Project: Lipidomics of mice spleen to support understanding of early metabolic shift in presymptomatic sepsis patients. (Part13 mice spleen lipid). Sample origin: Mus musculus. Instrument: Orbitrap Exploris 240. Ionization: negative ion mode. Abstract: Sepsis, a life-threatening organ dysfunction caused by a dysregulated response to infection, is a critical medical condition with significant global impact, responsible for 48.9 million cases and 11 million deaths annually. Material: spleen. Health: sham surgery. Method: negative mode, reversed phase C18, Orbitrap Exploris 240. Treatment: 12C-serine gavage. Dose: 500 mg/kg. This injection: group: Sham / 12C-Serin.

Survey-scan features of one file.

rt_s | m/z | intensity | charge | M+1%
38 | 291.885 | 1.1e5 | - | -
38 | 260.932 | 1.1e5 | - | -
38 | 262.930 | 1.0e5 | - | -
39 | 535.996 | 7.7e5 | 1 | 48
39 | 282.010 | 6.2e5 | - | -
39 | 342.992 | 4.7e5 | 1 | 24
39 | 385.961 | 4.5e5 | 1 | 24
39 | 225.008 | 4.0e5 | - | -
39 | 225.025 | 3.7e5 | - | -
39 | 219.060 | 2.5e5 | - | -
39 | 325.017 | 1.8e5 | - | -
39 | 251.966 | 1.6e5 | - | -
39 | 241.039 | 1.6e5 | - | -
39 | 521.981 | 1.5e5 | - | -
39 | 373.935 | 1.5e5 | - | -
39 | 431.045 | 1.5e5 | - | -
39 | 507.043 | 1.3e5 | 1 | 41
39 | 255.945 | 1.3e5 | - | -
39 | 329.013 | 1.2e5 | - | -
39 | 297.022 | 1.1e5 | - | -
39 | 357.966 | 1.1e5 | - | -
39 | 265.973 | 1.1e5 | - | -
39 | 387.000 | 1.1e5 | - | -
39 | 293.900 | 1.0e5 | - | -
39 | 309.963 | 7.9e5 | 1 | 14
39 | 283.006 | 5.4e5 | 1 | 7
39 | 384.000 | 5.4e5 | 1 | 28
39 | 459.998 | 5.2e5 | 1 | 33
39 | 301.931 | 5.2e5 | 1 | 13
39 | 224.027 | 4.2e5 | 1 | 14
39 | 242.176 | 3.0e5 | 1 | 16
39 | 254.937 | 1.7e5 | - | -
39 | 355.046 | 1.6e5 | - | -
39 | 253.015 | 1.4e5 | - | -
39 | 361.917 | 1.1e5 | - | -
39 | 388.910 | 1.1e5 | - | -
39 | 369.898 | 1.1e5 | - | -
39 | 247.963 | 1.1e5 | - | -
40 | 365.904 | 7.2e5 | 1 | 22
40 | 289.906 | 6.1e5 | 1 | 18
40 | 349.916 | 1.2e5 | - | -
41 | 610.015 | 1.4e5 | 1 | 45
41 | 319.080 | 1.0e5 | - | -
41 | 327.015 | 1.0e5 | - | -
42 | 341.049 | 2.2e5 | - | -
42 | 204.974 | 1.3e5 | - | -
42 | 371.005 | 1.1e5 | - | -
42 | 490.993 | 1.0e5 | - | -
42 | 219.845 | 4.2e5 | - | -
42 | 439.922 | 2.9e5 | - | -
42 | 441.919 | 2.0e5 | - | -
42 | 426.952 | 1.8e5 | - | -
42 | 232.764 | 1.5e5 | - | -
42 | 321.059 | 1.4e5 | - | -
42 | 255.822 | 1.2e5 | - | -
42 | 234.761 | 1.2e5 | - | -
42 | 229.874 | 1.0e5 | - | -
43 | 304.958 | 2.2e5 | - | -
43 | 461.019 | 1.4e5 | - | -
43 | 210.884 | 1.3e5 | - | -
43 | 429.029 | 1.1e5 | - | -
44 | 323.969 | 6.8e5 | - | -
44 | 325.967 | 3.6e5 | - | -
44 | 267.002 | 2.5e5 | - | -
44 | 269.000 | 1.1e5 | - | -
44 | 259.924 | 1.1e5 | - | -
44 | 203.065 | 1.0e5 | - | -
44 | 299.043 | 6.0e5 | - | -
44 | 420.250 | 4.5e5 | 1 | 30
44 | 253.144 | 4.1e5 | - | -
44 | 374.245 | 3.8e5 | - | -
44 | 209.155 | 3.7e5 | - | -
44 | 502.859 | 3.2e5 | - | -
44 | 351.034 | 3.1e5 | - | -
44 | 395.005 | 3.1e5 | - | -
44 | 488.237 | 2.6e5 | - | -
44 | 373.045 | 2.3e5 | - | -
44 | 269.131 | 2.2e5 | - | -
44 | 529.166 | 2.2e5 | - | -
44 | 295.091 | 1.8e5 | - | -
44 | 346.017 | 1.6e5 | - | -
44 | 378.857 | 1.2e5 | - | -
44 | 353.031 | 1.1e5 | - | -
44 | 261.070 | 9.9e4 | - | -
45 | 574.038 | 8.5e5 | 1 | 41
45 | 405.011 | 7.9e5 | 1 | 26
45 | 538.061 | 7.0e5 | 1 | 34
45 | 203.087 | 6.6e5 | - | -
45 | 339.074 | 4.6e5 | - | -
45 | 226.007 | 4.4e5 | - | -
45 | 315.058 | 4.2e5 | - | -
45 | 578.034 | 2.7e5 | - | -
45 | 421.226 | 2.3e5 | - | -
45 | 384.949 | 1.9e5 | - | -
45 | 201.071 | 1.9e5 | - | -
45 | 378.950 | 1.9e5 | - | -
45 | 427.989 | 1.8e5 | - | -
45 | 267.096 | 1.7e5 | - | -
45 | 677.222 | 1.7e5 | - | -
45 | 353.013 | 1.5e5 | - | -
